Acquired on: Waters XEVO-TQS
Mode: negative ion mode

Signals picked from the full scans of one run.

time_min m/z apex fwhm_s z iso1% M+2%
7.03 197.308 9.0e5 26 - - -
7.07 117.217 1.4e6 37 - - -
7.11 451.198 1.3e6 40 - - -
7.11 169.075 1.3e6 16 - - -
7.11 92.823 1.1e6 21 - - -
7.11 135.015 9.3e5 18 - - -
7.11 267.025 7.6e5 18 - - -
7.16 137.256 1.6e6 108 - - -
7.16 62.347 1.6e6 119 - - -
7.16 478.531 1.5e6 32 - - -
7.16 238.025 1.5e6 18 - - -
7.16 241.034 1.3e6 29 - - -
7.16 451.134 1.3e6 16 - - -
7.16 157.167 1.2e6 29 - - -
7.20 175.029 1.3e6 29 - - -
7.20 217.411 1.2e6 29 - - -
7.20 209.024 1.1e6 40 - - -
7.25 128.229 1.6e6 71 - - -
7.25 201.214 1.5e6 29 - - -
7.25 478.403 1.4e6 45 - - -
7.25 114.528 1.4e6 29 - - -
7.25 256.206 1.3e6 42 - - -
7.25 477.827 1.2e6 29 - - -
7.25 168.627 1.1e6 21 - - -
7.29 160.688 1.6e6 16 - - -
7.29 314.078 1.3e6 24 - - -
7.29 308.893 1.3e6 18 - - -
7.29 118.625 1.2e6 66 - - -
7.29 240.586 1.1e6 45 - - -
7.29 134.759 7.2e5 37 - - -
7.33 114.592 1.4e6 29 - - -
7.33 449.661 1.4e6 58 - - -
7.33 137.064 1.4e6 42 - - -
7.33 210.945 1.3e6 18 - - -
7.33 197.244 1.2e6 16 - - -
7.33 234.888 1.2e6 13 - - -
7.33 210.881 1.1e6 58 - - -
7.33 201.342 9.7e5 37 - - -
7.33 96.473 8.8e5 24 - - -
7.38 478.275 1.4e6 29 - - -
7.38 134.951 1.1e6 11 - - -
7.47 240.970 1.6e6 42 - - -
7.47 288.856 1.3e6 18 - - -
7.47 208.512 1.0e6 34 - - -
7.47 283.606 1.0e6 26 - - -
7.47 127.717 1.0e6 16 - - -
7.51 200.894 1.5e6 26 - - -
7.51 283.926 8.7e5 21 - - -
7.51 286.807 8.0e5 11 - - -
7.55 195.196 1.4e6 37 - - -
7.55 256.462 1.2e6 71 - - -
7.55 168.691 1.0e6 16 - - -
7.60 253.005 1.6e6 29 - - -
7.60 121.378 8.8e5 18 - - -
7.64 293.337 1.5e6 26 - - -
7.64 265.425 1.5e6 32 - - -
7.64 259.087 1.1e6 26 - - -
7.69 137.192 1.6e6 45 - - -
7.69 136.936 1.5e6 40 - - -
7.69 255.694 1.3e6 40 - - -
7.69 210.753 1.3e6 26 - - -
7.69 127.973 1.2e6 34 - - -
7.69 217.411 1.1e6 29 - - -
7.69 286.359 1.0e6 16 - - -
7.69 233.288 8.5e5 18 - - -
7.69 499.079 8.0e5 18 - - -
7.73 269.010 1.7e6 34 - - -
7.73 196.540 1.6e6 58 - - -
7.77 174.901 1.5e6 37 - - -
7.77 174.645 1.4e6 42 - - -
7.77 240.778 1.3e6 29 - - -
7.77 211.009 1.3e6 47 - - -
7.77 268.946 9.4e5 24 - - -
7.77 293.145 9.1e5 13 - - -
7.82 77.009 1.4e6 45 - - -
7.82 179.895 8.2e5 32 - - -
7.86 136.872 1.7e6 103 - - -
7.86 209.152 1.6e6 71 - - -
7.86 136.680 1.3e6 26 - - -
7.86 256.590 1.1e6 18 - - -
7.86 288.984 1.0e6 24 - - -
7.86 93.016 9.3e5 21 - - -
7.86 340.965 9.1e5 50 - - -
7.91 114.976 1.4e6 79 - - -
7.91 209.216 1.3e6 29 - - -
7.91 115.168 1.1e6 29 - - -
7.91 236.681 1.1e6 58 - - -
7.91 224.709 9.4e5 21 - - -
7.91 136.552 8.3e5 29 - - -
7.91 250.829 8.2e5 24 - - -
7.95 256.334 1.5e6 24 - - -
7.95 289.112 1.5e6 32 - - -
7.95 120.738 1.4e6 71 - - -
7.95 253.326 7.9e5 26 - - -
7.99 240.970 1.2e6 16 - - -
7.99 180.983 1.1e6 21 - - -
7.99 116.512 8.5e5 40 - - -
8.04 96.601 1.5e6 21 - - -
8.04 272.787 1.2e6 32 - - -
8.08 128.101 1.6e6 79 - - -
